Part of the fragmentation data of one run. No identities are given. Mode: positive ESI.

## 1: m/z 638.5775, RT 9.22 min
621.6484[10]
621.6244[38]
620.6576[100]
603.5591[10]
589.5855[12]
571.5729[18]
523.4706[64]
369.4012[12]
369.3817[9]
368.3945[26]
339.2874[10]
270.3041[11]
269.3041[37]
268.2996[30]

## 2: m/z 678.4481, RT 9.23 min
661.6509[3]
660.6647[11]
643.6381[100]
642.6362[9]
641.6318[7]
363.3617[3]
362.3589[6]
361.3544[5]
360.3511[2]
292.2991[3]

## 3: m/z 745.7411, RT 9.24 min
745.7338[100]
729.5841[1]
727.7141[3]
685.6346[5]
680.6194[7]
679.6393[3]
679.6080[2]
642.6189[1]
641.6275[6]
604.5480[2]
604.5269[2]
89.0732[2]
88.1124[24]
88.0770[2]

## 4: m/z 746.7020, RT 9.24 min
746.6968[86]
729.6473[17]
729.5648[17]
703.4474[12]
686.6272[61]
680.6181[100]
664.6399[11]
648.5069[10]
640.6318[40]
605.5475[49]
184.0713[26]
89.0694[15]
88.1132[28]
88.0769[11]

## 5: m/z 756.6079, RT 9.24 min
756.6091[100]
739.6583[1]
697.4830[1]
696.5860[30]
416.3073[1]
397.2925[2]
337.2413[18]

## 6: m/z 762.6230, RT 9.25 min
762.6208[57]
702.6102[8]
680.6213[100]
577.5181[11]
519.4373[2]

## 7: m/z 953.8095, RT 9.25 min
953.8113[15]
675.6660[31]
658.6376[5]
640.6292[100]
360.3523[7]
279.1588[27]
205.0847[8]
149.0230[7]

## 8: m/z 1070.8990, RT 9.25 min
1070.8964[100]
1034.9382[7]
969.8751[2]
969.8332[2]
680.6212[83]
680.4836[2]
663.4557[5]
413.2669[79]

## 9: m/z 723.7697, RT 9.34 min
723.7660[100]
706.7048[7]
706.6630[6]
706.4991[15]
705.6925[17]
688.6328[31]
674.6478[7]
663.4581[56]
636.6603[8]
625.5163[24]
608.5705[15]
607.3844[11]
603.5385[7]
88.1132[23]

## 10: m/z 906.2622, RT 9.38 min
906.2607[100]
889.2344[1]
503.1077[2]
429.0887[17]
415.0357[1]
400.9839[1]
369.1230[1]
355.0693[12]
341.0174[4]
295.1031[1]
281.0508[4]
266.9989[1]
221.0834[3]
207.0306[1]

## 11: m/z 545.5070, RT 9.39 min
545.5031[100]
543.7535[1]
510.3519[1]
509.4908[1]
509.4683[2]
508.9650[3]
472.4052[1]
384.3204[1]
155.1199[1]
123.1176[5]
81.0685[1]

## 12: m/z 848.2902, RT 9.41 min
848.2901[100]
831.2736[3]
577.5198[6]
575.5017[5]
549.4877[6]
520.5085[10]
371.1206[4]
369.1244[5]
297.1010[3]
296.1039[3]
295.1040[5]
281.0493[2]
223.0836[3]
221.0833[8]

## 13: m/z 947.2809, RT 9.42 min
947.2895[100]
929.6791[2]
912.5695[2]
889.6600[1]
889.6031[1]
887.6572[1]
887.6205[3]
887.5773[1]
887.5414[1]
887.4860[4]
817.6700[2]
817.6324[2]
817.6068[6]
59.0624[3]

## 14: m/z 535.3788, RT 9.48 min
535.3783[100]
517.3679[5]
503.3426[6]
475.3217[5]
269.1554[3]
259.2497[3]
237.1095[7]
231.1003[3]
217.1965[4]
197.0796[27]
181.0816[4]
154.0674[2]
135.1138[2]
119.0875[3]

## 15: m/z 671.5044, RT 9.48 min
671.5096[100]
654.4389[10]
620.6236[5]
598.5486[5]
573.4913[39]
573.4620[7]
551.5037[42]
532.9991[26]
532.4974[85]
531.9879[15]
393.2929[20]
301.1386[6]
197.0794[31]
175.1427[5]

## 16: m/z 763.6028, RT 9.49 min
763.5935[100]
746.7516[2]
745.7514[4]
731.6022[2]
731.5640[4]
727.4564[2]
671.6360[1]
579.5435[3]
578.5212[43]
577.5701[1]
577.5125[8]
493.4148[1]
184.0741[4]
59.0659[1]

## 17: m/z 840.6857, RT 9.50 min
840.6921[100]
823.7659[4]
823.7256[11]
823.6607[4]
805.7249[6]
793.5706[4]
775.5483[5]
763.5267[10]
763.4801[5]
655.5676[100]
567.5592[11]
551.5015[12]
493.4243[4]
197.0817[3]

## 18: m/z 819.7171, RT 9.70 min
819.7185[100]
802.8063[2]
761.5736[1]
760.5432[1]
732.5529[3]
634.5919[5]
563.5453[1]
550.4964[1]
548.4745[3]
546.4565[1]
522.4590[2]
521.4514[1]
429.2511[3]
59.0634[4]

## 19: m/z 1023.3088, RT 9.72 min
1023.3063[100]
979.5282[1]
965.8603[1]
963.6880[1]
963.5959[2]
963.5359[3]
963.4911[1]
928.4653[1]
903.5691[1]
745.6693[1]
745.6342[9]
301.1472[2]
184.0730[3]
59.0624[3]

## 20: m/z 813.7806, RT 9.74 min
813.7806[100]
795.6866[1]
740.6911[1]
722.6828[2]
628.5375[8]
207.9967[1]
197.0799[1]
184.0724[3]

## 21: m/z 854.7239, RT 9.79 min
854.7314[100]
837.7418[1]
837.6975[2]
819.7344[2]
797.6641[2]
772.6574[3]
655.5765[2]
597.4958[1]
595.4844[2]
595.4587[1]
583.4775[3]
535.4742[10]
521.4440[1]
509.4490[3]

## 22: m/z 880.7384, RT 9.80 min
880.7444[100]
863.7064[5]
845.7692[2]
798.6718[18]
623.5126[4]
609.4938[6]
581.5113[3]
579.5175[2]
561.4901[11]
559.4646[2]
547.4623[2]
535.4719[2]
533.4620[2]
311.2521[1]

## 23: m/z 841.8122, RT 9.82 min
841.8130[100]
825.6843[1]
776.5479[1]
768.7273[2]
656.5696[5]
597.4860[1]
571.4692[1]
552.5057[1]
547.4727[1]
521.4525[4]

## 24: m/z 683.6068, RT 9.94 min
683.6073[100]
666.4672[4]
634.6725[4]
623.9030[2]
616.6524[2]
601.5973[1]
585.5272[2]
579.5406[7]
431.3098[3]
413.3088[26]
301.1282[2]
161.0305[2]
143.0175[11]
89.0050[2]

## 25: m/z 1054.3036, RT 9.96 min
1054.2943[100]
1037.2925[1]
1037.2601[1]
577.1101[2]
503.1059[5]
429.0921[3]
429.0718[1]
369.1309[1]
355.0713[10]
341.0213[1]
295.1012[1]
281.0485[5]
221.0871[3]
184.0721[2]

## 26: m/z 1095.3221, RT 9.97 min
1095.3275[100]
1060.8750[2]
1033.5865[1]
1030.8181[2]
1028.8434[2]
1000.7977[3]
811.6857[3]
705.5916[3]
59.0634[3]

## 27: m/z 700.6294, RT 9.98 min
700.6295[75]
683.5997[100]
682.6041[2]
602.5220[21]
580.5410[18]
561.5371[5]
561.0262[5]
431.3163[5]
413.3111[30]
143.0152[16]
115.0212[2]

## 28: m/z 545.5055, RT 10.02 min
545.5034[100]
543.7561[1]
528.4291[1]
509.4579[3]
508.9610[4]
123.1165[5]
81.0683[1]

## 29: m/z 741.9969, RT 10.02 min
742.0027[100]
725.5261[2]
725.5015[1]
707.5194[2]
706.6894[2]
706.6213[1]
668.6302[3]
659.9270[8]
627.5400[9]
577.8535[18]
576.8572[1]
546.5019[1]
495.4582[1]
341.3102[2]

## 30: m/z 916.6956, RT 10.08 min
913.9194[5]
899.8933[5]
881.8437[6]
856.5210[5]
825.7308[5]
821.4700[8]
800.6936[5]
612.8830[6]
550.4915[4]
549.4938[30]
547.4679[9]
88.1131[100]

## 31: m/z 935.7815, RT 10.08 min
935.7869[100]
918.7630[6]
900.8265[2]
891.7079[2]
877.7256[4]
875.6888[14]
853.7211[9]
850.7057[2]
676.5320[1]
650.5226[2]
649.5217[2]
615.5051[1]
595.4848[1]
59.0626[1]

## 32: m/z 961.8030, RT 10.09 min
961.8073[100]
944.8132[7]
926.7999[4]
926.7650[2]
903.7672[1]
903.7243[4]
902.6839[5]
901.6924[30]
876.7133[21]
825.7013[2]
560.5261[4]
560.0208[1]
549.4908[2]
59.0631[2]

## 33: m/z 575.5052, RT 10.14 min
575.5025[100]
297.1891[1]
280.1603[13]
279.1583[11]
265.2456[1]
247.2437[1]
239.2361[1]
237.2166[1]
206.0872[4]
205.0864[6]
150.0262[4]
149.0240[9]
121.0993[1]
81.0694[1]

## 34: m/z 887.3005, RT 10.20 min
887.3003[100]
870.7564[9]
870.3848[7]
627.5325[4]
614.8948[20]
613.8978[8]
613.5092[4]
582.8392[34]
581.8375[17]
566.5121[5]
565.5114[8]
564.5052[6]
539.4960[4]
59.0629[4]

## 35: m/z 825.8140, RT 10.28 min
752.7313[3]
580.5322[12]
579.5267[12]
578.5288[6]
554.5141[39]
553.5115[47]
552.5018[100]
551.4965[94]
550.4936[47]
549.4885[11]
526.4833[10]
525.4790[15]
524.4742[10]
523.4750[3]

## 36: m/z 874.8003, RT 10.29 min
857.7568[53]
603.5368[54]
601.5114[59]
600.5092[46]
599.5031[11]
575.5043[100]
553.5112[98]
552.5077[98]
551.5014[45]
550.4908[11]
314.2778[9]
313.2757[10]
288.2412[9]
287.2368[9]

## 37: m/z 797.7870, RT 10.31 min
797.7752[100]
795.2271[1]
724.6987[5]
658.6483[1]
552.5077[19]
551.5043[8]
538.4930[1]
524.4760[31]
523.4727[18]

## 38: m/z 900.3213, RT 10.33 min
900.3118[27]
883.7679[98]
628.5334[22]
627.5263[100]
626.5239[96]
625.5191[29]
601.5087[21]
600.5074[22]
579.5250[83]
578.5233[100]
577.5184[41]
553.5089[39]
552.5056[51]
551.5005[29]

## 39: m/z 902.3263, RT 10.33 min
902.3264[100]
885.7725[5]
885.3682[10]
629.5334[3]
628.5308[5]
627.5322[4]
613.8922[27]
612.8863[3]
598.8723[4]
597.8624[51]
596.8581[4]
581.5328[3]
580.5302[5]
579.5224[6]

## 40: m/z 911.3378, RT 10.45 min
613.8915[10]
612.8845[25]
611.8802[40]
610.8738[57]
609.8658[74]
608.8620[89]
607.8544[100]
606.8489[81]
605.8464[6]

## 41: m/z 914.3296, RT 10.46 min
914.3289[100]
897.7806[3]
614.8998[2]
613.8934[11]
612.8877[23]
611.8813[38]
610.8751[49]
609.8685[42]
608.8620[5]
593.5415[2]
592.5380[2]
566.5256[1]

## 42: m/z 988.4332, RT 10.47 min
988.4296[100]
985.3005[2]
971.9008[2]
971.8319[1]
953.8389[1]
953.7949[1]
930.7817[5]
930.7358[1]
922.3140[1]
906.7601[20]
867.7336[1]
830.7400[2]
643.5722[1]
88.1130[11]

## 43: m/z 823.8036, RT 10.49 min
823.8008[100]
750.7092[3]
552.5061[3]
551.5037[34]
550.4879[5]
549.4857[2]
523.4748[1]

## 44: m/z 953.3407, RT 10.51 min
936.8126[84]
935.8054[7]
682.5848[17]
681.5832[8]
680.5706[11]
654.5549[100]
653.5510[59]
607.5601[7]
604.5402[47]
603.5353[33]
578.5215[9]
576.5088[10]
575.5024[7]
315.2677[8]

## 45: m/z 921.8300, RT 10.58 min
904.7925[10]
904.7619[9]
886.8569[10]
886.8170[11]
862.7941[7]
855.7529[19]
855.7203[10]
827.8324[7]
579.5340[6]
577.5198[16]
551.5030[8]
89.1154[13]
89.0714[12]
88.1130[100]

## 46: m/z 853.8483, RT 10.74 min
851.0872[3]
780.7590[6]
608.5675[2]
580.5378[100]
579.5346[67]
566.5234[5]
565.5203[2]
552.5069[77]
551.5037[52]
239.2361[2]

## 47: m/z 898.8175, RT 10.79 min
898.8085[100]
881.7971[16]
641.5486[2]
639.5388[4]
627.5502[1]
625.5470[5]
625.5080[1]
611.5453[3]
599.5291[3]
597.5262[3]
577.5574[10]
551.5369[22]
549.5262[4]
523.5087[4]

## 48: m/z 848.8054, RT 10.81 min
848.8002[100]
831.7768[16]
603.5430[3]
591.5607[2]
589.5474[25]
577.5411[26]
575.5392[63]
563.5363[45]
561.5341[3]
551.5258[3]
549.5231[49]
537.5192[2]
535.5122[4]
523.5056[2]

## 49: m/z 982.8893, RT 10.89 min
982.8815[100]
965.8560[14]
947.8333[1]
709.6152[3]
683.5982[14]
681.5817[13]
655.5657[2]
633.5826[2]
627.5396[1]
605.5504[10]
603.5368[1]
577.5201[2]
399.3241[1]
343.3009[2]

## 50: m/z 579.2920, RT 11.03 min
579.2918[17]
301.1412[100]

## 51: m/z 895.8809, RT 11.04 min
622.5869[3]
608.5707[100]
607.5673[48]
594.5560[3]
580.5400[51]
579.5347[28]

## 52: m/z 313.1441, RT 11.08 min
313.1431[48]
295.2554[3]
281.2440[3]
269.0327[4]
253.1178[3]
245.2200[3]
239.0681[4]
205.0845[26]
170.0848[3]
149.0224[100]
121.0259[3]
91.0547[78]
88.1132[3]
65.0391[3]

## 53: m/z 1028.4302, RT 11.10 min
1028.4425[100]
1012.0818[5]
968.3752[3]
968.3534[3]
946.8529[5]
924.4368[4]
903.3421[3]
761.0577[4]
761.0347[5]
703.5677[4]
636.9485[5]
635.9724[8]
635.9413[49]
634.9326[30]

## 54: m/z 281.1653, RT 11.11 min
281.1647[25]
207.0904[17]
206.0898[8]
205.0867[4]
151.0280[100]
150.0263[83]
149.0228[57]
123.0333[3]
122.0315[4]
121.0274[4]

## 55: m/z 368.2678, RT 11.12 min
368.2707[57]
323.3120[3]
90.1179[9]
89.1161[46]
89.0748[3]
88.1129[100]

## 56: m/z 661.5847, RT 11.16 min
661.5920[100]
619.6642[1]
579.2855[1]
383.1418[2]
369.3507[1]
301.1406[12]
293.2467[2]

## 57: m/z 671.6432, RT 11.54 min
671.6415[100]
669.4977[2]
669.3152[1]
635.6183[1]
635.5894[1]
635.1150[1]
635.0898[2]
611.3605[1]
598.5551[1]
573.4841[10]
551.5023[9]
393.2962[5]
301.1375[1]
123.1172[2]

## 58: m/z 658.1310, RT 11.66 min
658.1325[100]
656.0285[1]
641.4395[1]
623.4187[1]
622.0872[1]
621.5873[3]
593.3839[3]
311.0478[1]
310.0490[1]
123.1162[2]

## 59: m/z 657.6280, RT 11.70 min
657.6302[100]
640.4382[2]
622.4233[2]
621.5909[2]
621.0880[3]
592.3794[6]
580.3469[1]
550.2938[1]
440.3840[2]
439.3783[1]
310.0475[2]
309.0454[2]
282.0151[1]
123.1170[2]

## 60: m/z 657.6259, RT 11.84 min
657.6297[100]
655.5256[1]
622.4412[1]
622.4099[1]
621.5818[2]
621.0903[3]
592.4051[1]
592.3797[4]
537.4880[2]
440.3864[2]
439.3761[1]
310.0479[1]
309.0447[2]
123.1164[2]

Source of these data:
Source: Mus musculus
Material: macrophages
Treatment: adipocyte conditioned medium, BSA
Genotype: RAGE knockout
Method: QTOF positive mode
Project: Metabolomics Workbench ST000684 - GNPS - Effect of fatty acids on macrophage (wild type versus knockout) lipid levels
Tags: Metabolomics Workbench, ST000684, MS analysis
